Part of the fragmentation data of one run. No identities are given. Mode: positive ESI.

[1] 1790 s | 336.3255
Ion m/z = 95.0769 97.0928 103.0515 106.0583 107.0786 109.1004 112.9950 122.0532 123.0799 128.0997 130.0733 132.0825 149.0275 246.9176 249.0698 264.0738 269.9011 277.2311 280.2299 289.2050 294.1105 299.2697 300.2014 301.2903 302.2893 319.2938 321.2850 334.1993
Rel. Int. = 12 14 10 10 11 21 11 8 11 10 9 9 11 8 8 9 11 10 8 8 8 9 10 40 26 100 10 14

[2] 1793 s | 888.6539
Ion m/z = 113.0585 117.0836 157.1483 257.1224 284.7391 321.7320 369.4092 386.8165 390.2989 395.3696 409.2483 425.3284 430.8199 444.3665 487.3500 491.2774 501.4941 502.4245 504.3713 507.3416 523.3800 535.4744 546.3720 565.4101 616.4882 663.7512 715.3948 718.5005
Rel. Int. = 75 100 58 56 58 64 71 67 71 74 54 100 62 67 53 74 89 58 64 57 72 60 53 68 54 67 57 81

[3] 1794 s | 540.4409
Ion m/z = 91.0500 103.0482 105.0685 107.0548 121.0607 133.0804 135.0765 267.1511 283.1725 287.2345 289.2358 291.2260 305.2487 311.1870 325.2027 327.2002 328.2110 333.2681 335.2589 359.2094 393.2860 401.2541 451.3387 497.3549 527.3929 537.5770 538.4008 538.5832
Rel. Int. = 5 8 8 7 8 13 7 10 6 9 4 28 20 13 6 100 11 5 36 3 5 23 5 3 27 5 6 22

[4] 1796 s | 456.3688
Ion m/z = 91.0474 101.0552 103.0519 104.0592 105.0683 107.0516 121.0631 261.2160 271.1526 281.1682 299.1854 301.2456 305.2467 306.2507 313.1988 314.2064 363.2848 413.1742 439.3389 440.3438
Rel. Int. = 4 3 2 2 5 5 5 3 4 2 11 2 100 19 20 3 2 3 8 3

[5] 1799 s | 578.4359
Ion m/z = 101.0609 104.9946 111.1061 117.0892 118.0853 291.2159 292.2209 309.2322 311.2526 345.2204 349.2510 350.2516 367.2559 396.2409 407.3007 408.2963 424.3466 425.3187 464.3753 465.3363 466.3475 483.3692 523.3884 531.4109 532.4113 540.3992 563.4872 576.4315
Rel. Int. = 11 19 7 33 7 100 21 15 8 12 34 10 24 8 52 18 8 7 7 29 13 9 14 21 17 9 9 19

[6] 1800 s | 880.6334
Ion m/z = 95.0433 133.0872 262.2387 276.2466 291.0956 291.2325 292.2396 299.2547 305.2323 313.1812 335.2725 380.2474 381.3041 423.2960 425.3747 447.1572 461.3178 465.3432 487.2930 492.3807 523.4766 533.3532 614.4276 645.3684 667.7517 673.4672 731.5306 865.5869
Rel. Int. = 23 22 23 20 21 100 42 64 36 24 29 20 26 61 21 22 29 24 29 33 28 27 28 21 22 23 50 50

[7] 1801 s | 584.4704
Ion m/z = 101.0579 105.0641 121.0579 133.0853 283.1680 284.1705 291.2274 309.1869 311.1843 327.2023 331.2613 355.2094 371.2281 372.2327 373.2304 437.3176 445.2827 567.4427 568.4553 571.4253 582.3679 582.5963 584.4694
Rel. Int. = 3 3 4 7 6 2 16 2 19 6 2 5 100 22 5 7 3 12 5 10 3 2 25

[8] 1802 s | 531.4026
Ion m/z = 97.0914 104.9977 105.9986 107.0052 107.0770 109.0916 111.1164 124.0115 273.1906 274.1752 291.2036 292.2068 311.1941 341.2689 342.2715 345.2090 346.2074 347.2094 363.2144 439.3759 467.4156 487.4037 489.4148 513.3527 516.3352 528.5043 529.3846 531.3997
Rel. Int. = 2 100 5 6 4 2 5 3 11 3 19 4 3 7 2 71 23 4 5 3 3 4 6 5 3 8 5 28

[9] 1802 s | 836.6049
Ion m/z = 101.0480 109.0943 133.0808 261.2134 262.2233 275.2290 276.2029 291.2213 305.2442 318.2435 355.1893 357.2270 447.3451 465.3365 487.2936 511.3597 569.4206 570.4235 571.4360 627.4459 628.4487 686.4921 757.9235 819.6107 820.5598 821.5648 822.6021 836.6000
Rel. Int. = 5 7 7 20 5 5 5 7 9 10 11 7 5 5 5 5 12 14 10 11 14 5 5 8 18 8 5 100

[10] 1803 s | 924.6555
Ion m/z = 95.0764 107.0447 133.0933 227.1835 247.2089 252.1425 263.2254 291.2202 292.2477 306.2422 331.0723 331.1496 353.3169 380.3106 423.3059 424.3026 456.3120 461.3531 499.3456 515.2661 518.1277 659.4673 791.5806 820.6015 830.5347 852.6930 891.6245 909.6281
Rel. Int. = 42 61 54 52 42 49 56 55 45 56 43 48 42 44 85 48 49 43 42 42 48 46 42 42 43 53 62 100

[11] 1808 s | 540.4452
Ion m/z = 105.0677 133.0812 283.1692 291.2353 305.2407 311.1794 327.2005 328.2008 329.2072 335.2607 401.2466 523.4142 524.4236 527.4013 538.3806 538.5879 540.4429
Rel. Int. = 4 3 5 5 3 3 100 15 2 8 2 8 2 5 3 10 8

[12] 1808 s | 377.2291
Ion m/z = 95.0752 99.0391 105.0557 106.0597 107.0832 121.0636 122.0664 142.0704 156.1347 157.1472 260.0414 297.2653 299.2248 300.2224 313.3195 314.1168 323.3767 337.2789 341.2762 341.4130 342.3257 346.0222 347.1776 358.2187 360.2115 361.2304 361.3211 375.2707
Rel. Int. = 18 15 25 12 14 14 14 14 100 58 12 15 22 16 13 13 13 16 13 14 18 36 12 20 16 19 14 70

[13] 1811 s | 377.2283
Ion m/z = 100.0749 108.0792 118.0802 133.0381 156.1443 254.1012 266.2413 273.3310 283.2577 290.1837 298.2588 299.2122 302.1090 302.2049 303.1536 304.1725 307.2120 319.2693 335.0573 337.2450 345.0279 346.1595 351.1676 357.3394 358.2551 360.2337 361.2448 375.2503
Rel. Int. = 22 38 39 37 100 31 35 28 23 22 28 22 20 22 22 20 25 25 30 34 38 22 20 30 38 36 25 54

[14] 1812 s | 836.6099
Ion m/z = 105.0633 118.0891 119.0763 261.2213 262.2235 273.2232 274.2076 283.2557 291.2304 292.2237 305.2494 306.2520 317.2334 331.2604 349.2852 443.2662 444.2781 512.3464 569.3962 570.4050 571.4214 627.4570 628.4430 629.4567 819.5708 820.5995 821.5720 836.6099
Rel. Int. = 3 3 3 5 3 3 3 3 10 7 4 2 3 2 3 6 3 3 15 18 3 3 12 3 5 16 8 100

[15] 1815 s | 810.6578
Ion m/z = 117.0836 133.1086 146.1465 262.7524 282.1228 289.2280 290.2441 293.1114 322.7910 349.2638 351.2317 361.3017 362.2892 416.2993 433.3543 434.3605 435.3633 465.3549 505.4001 506.4187 507.4440 527.1694 578.4966 733.4681 793.6318 794.6707 795.6075 810.6482
Rel. Int. = 12 15 15 13 16 100 49 20 13 40 18 27 25 14 26 18 12 15 21 21 15 14 14 14 22 39 16 28

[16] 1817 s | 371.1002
Ion m/z = 91.0368 93.0746 101.0425 106.0804 174.7984 253.2209 277.2051 280.0338 281.0439 282.2601 283.2654 284.7343 285.0080 299.0633 300.0813 311.2913 317.2653 324.3290 325.2591 331.2845 335.3075 341.1320 354.1099 354.2810 355.0648 368.4378 369.2950 369.4203
Rel. Int. = 9 10 14 20 7 11 7 7 8 9 17 8 24 8 14 22 12 21 10 8 32 8 8 10 21 13 72 100

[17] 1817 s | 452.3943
Ion m/z = 93.0577 95.0795 99.0787 133.0845 137.0962 239.1675 288.2248 300.2678 305.2442 315.3020 329.2928 330.1996 352.2681 354.3169 355.3366 357.2534 391.2797 399.3122 401.3175 403.2935 408.4097 415.3202 417.3222 433.3672 435.3589 436.3459 437.3248 450.4040
Rel. Int. = 18 30 11 65 11 10 10 11 64 18 14 11 18 10 13 10 12 10 30 10 11 20 11 17 100 21 15 64

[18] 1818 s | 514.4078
Ion m/z = 91.0465 105.0596 107.0639 109.0981 120.0462 121.0639 261.2269 275.2316 281.1749 291.2259 301.2469 305.2474 306.2498 307.2686 315.1711 319.2559 327.1996 357.2288 363.2898 371.2401 372.2427 441.3209 497.3779 498.3980 499.3836 512.3991 512.5046 514.4153
Rel. Int. = 3 4 2 2 3 6 2 3 4 4 3 100 18 2 4 5 2 5 8 6 2 6 12 7 3 4 3 5

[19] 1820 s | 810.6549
Ion m/z = 127.1098 133.0798 145.1202 289.2396 290.2284 291.2125 301.1830 307.2617 345.2218 349.2682 350.2587 361.2997 362.3056 379.2077 381.2198 382.2286 407.3224 433.3550 434.3445 435.3665 505.4059 506.4321 506.5342 578.4719 650.5638 793.6143 794.6339 795.6226
Rel. Int. = 12 10 83 100 28 15 10 19 13 14 9 79 19 17 39 12 11 35 20 10 38 13 10 28 10 10 28 13

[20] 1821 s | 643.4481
Ion m/z = 91.0489 105.0671 107.0567 121.0634 131.0697 133.0841 135.0821 147.0837 261.2181 269.1753 287.2372 291.2328 293.1765 305.2470 309.2773 311.1842 331.2609 337.2008 345.2725 349.2712 355.2107 369.2279 437.3258 438.3266 495.3669 553.4078 629.4604 630.4615
Rel. Int. = 7 11 8 27 12 16 11 8 11 14 9 50 19 19 29 90 29 10 10 29 58 13 65 7 74 11 100 12

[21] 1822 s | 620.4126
Ion m/z = 91.0467 93.0591 107.0699 117.0727 119.0837 121.0631 133.0832 163.0765 164.0811 273.1922 291.2302 292.2381 295.1628 309.2770 310.2789 335.2594 339.1890 359.1963 477.2509 478.2553 485.3319 589.4745 603.4143 604.3755 617.4489 618.4405 618.5663 620.4109
Rel. Int. = 11 1 2 3 2 4 2 10 2 1 11 2 4 27 8 3 1 2 5 2 4 2 3 2 2 3 2 100

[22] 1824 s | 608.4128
Ion m/z = 115.0859 271.1529 281.0446 283.0260 283.2523 285.0114 286.0075 299.0598 300.0563 343.2134 351.3020 352.3078 355.0705 356.0697 357.0722 359.2020 369.3097 373.0707 415.0336 419.0050 489.0529 507.2981 521.2994 522.3064 577.1168 605.4138 606.4122 608.4189
Rel. Int. = 3 2 3 2 3 4 2 8 2 2 14 5 51 13 5 2 8 2 5 3 4 3 8 3 3 3 6 100

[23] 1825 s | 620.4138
Ion m/z = 91.0464 92.0533 95.0806 105.0657 107.0809 109.0965 117.0710 119.0768 121.0628 133.0838 163.0766 164.0798 291.2285 292.2336 295.1496 296.1624 309.2763 310.2799 335.2546 353.2869 441.3397 477.2452 478.2431 485.3519 603.3830 604.4051 618.4688 620.4141
Rel. Int. = 12 1 2 1 1 2 2 2 3 3 16 2 8 1 4 1 43 8 4 1 1 6 1 2 4 1 1 100

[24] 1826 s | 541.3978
Ion m/z = 91.0482 101.0531 105.0637 107.0436 121.0613 267.1574 277.2088 283.1671 285.2888 287.2347 291.2356 305.2481 311.1843 327.1969 328.2145 329.2903 335.2601 336.2571 343.2238 349.2594 393.2959 401.2604 523.4127 524.4292 527.3921 538.5895 539.4351 539.5898
Rel. Int. = 16 27 13 19 33 32 14 17 13 38 70 20 13 100 24 19 90 12 14 12 16 11 97 41 57 25 32 26

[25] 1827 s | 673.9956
Ion m/z = 109.0990 117.0764 278.6953 291.2135 296.2260 349.2374 350.2597 365.2469 383.2817 397.2915 411.3062 437.3118 456.3471 459.2763 495.3448 500.3436 514.3848 523.3701 537.3337 541.3684 574.3958 632.4655 639.4626 655.4932 656.4886 657.4607 658.4533 671.4384
Rel. Int. = 35 34 37 68 35 57 38 71 30 63 33 37 27 100 33 31 30 27 36 33 36 27 31 66 51 66 48 55

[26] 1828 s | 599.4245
Ion m/z = 101.0552 105.0658 107.0507 117.0819 119.0586 121.0634 133.0834 135.0814 147.0847 267.1582 287.2374 291.2313 293.1766 301.2507 305.2452 309.2787 310.2826 311.1838 325.2009 331.2581 335.2564 345.2803 349.2697 393.2972 451.3414 509.3815 585.4337 586.4364
Rel. Int. = 8 11 10 8 8 33 38 12 8 25 18 34 15 9 58 29 7 65 37 9 52 19 7 17 46 10 100 10

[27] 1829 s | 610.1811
Ion m/z = 115.0879 281.0540 283.0302 283.2631 284.2665 285.0143 287.2575 299.0605 300.0640 309.2679 310.2798 351.3002 352.3056 355.0699 356.0682 357.0698 369.3129 370.3154 373.0854 415.0314 416.0393 418.9963 489.0554 521.3156 522.3033 607.4162 608.4185 610.1790
Rel. Int. = 5 6 5 11 3 7 3 14 3 5 3 14 6 81 33 11 8 3 4 4 4 3 4 6 4 100 92 8

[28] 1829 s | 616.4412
Ion m/z = 91.0443 115.0724 163.0821 281.2445 283.2441 287.2202 291.2306 295.1711 299.2883 309.2129 335.2481 353.2250 357.0667 358.0511 359.0533 395.3664 396.3830 397.2502 415.2544 425.3265 477.2593 485.3451 597.4555 598.4539 601.4405 603.3948 614.4720 616.4420
Rel. Int. = 48 15 16 29 13 15 60 19 17 13 36 18 36 18 22 27 17 14 40 12 21 18 22 12 13 20 51 100

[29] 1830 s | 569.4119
Ion m/z = 95.0767 101.0560 109.0960 115.0769 291.2426 299.2483 301.2726 305.2503 310.3047 311.1907 315.2866 327.1967 331.2723 333.1959 335.2724 337.2880 353.2248 369.1981 371.2241 415.2576 441.2720 503.3379 523.4276 535.3631 553.4332 566.6169 567.4637 567.6194
Rel. Int. = 12 14 16 13 16 17 24 17 14 17 20 16 14 12 14 12 18 11 100 14 13 12 12 15 40 40 21 55

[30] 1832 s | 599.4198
Ion m/z = 91.0466 105.0679 107.0540 117.0832 119.0583 121.0629 133.0835 135.0807 267.1583 287.2352 291.2319 293.1747 301.2502 305.2462 309.2757 310.2807 311.1847 325.1989 331.2618 335.2563 345.2775 349.2709 369.2263 393.3019 451.3389 509.3792 585.4345 586.4319
Rel. Int. = 7 13 10 7 9 32 38 15 23 17 28 15 11 73 62 15 100 29 8 49 27 8 8 17 53 11 99 12

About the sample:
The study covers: Salinispora, Pseudomonas stutzeri, Pseudomonas plecoglossicida, Bacillus velezensis
MS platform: micrOTOF-Q II
Preparation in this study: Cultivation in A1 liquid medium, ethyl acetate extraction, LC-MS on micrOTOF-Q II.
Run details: medium: A1 liquid medium; material: culture extract; extract: ethyl acetate
Data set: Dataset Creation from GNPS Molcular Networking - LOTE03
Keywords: Marine, Bacteria
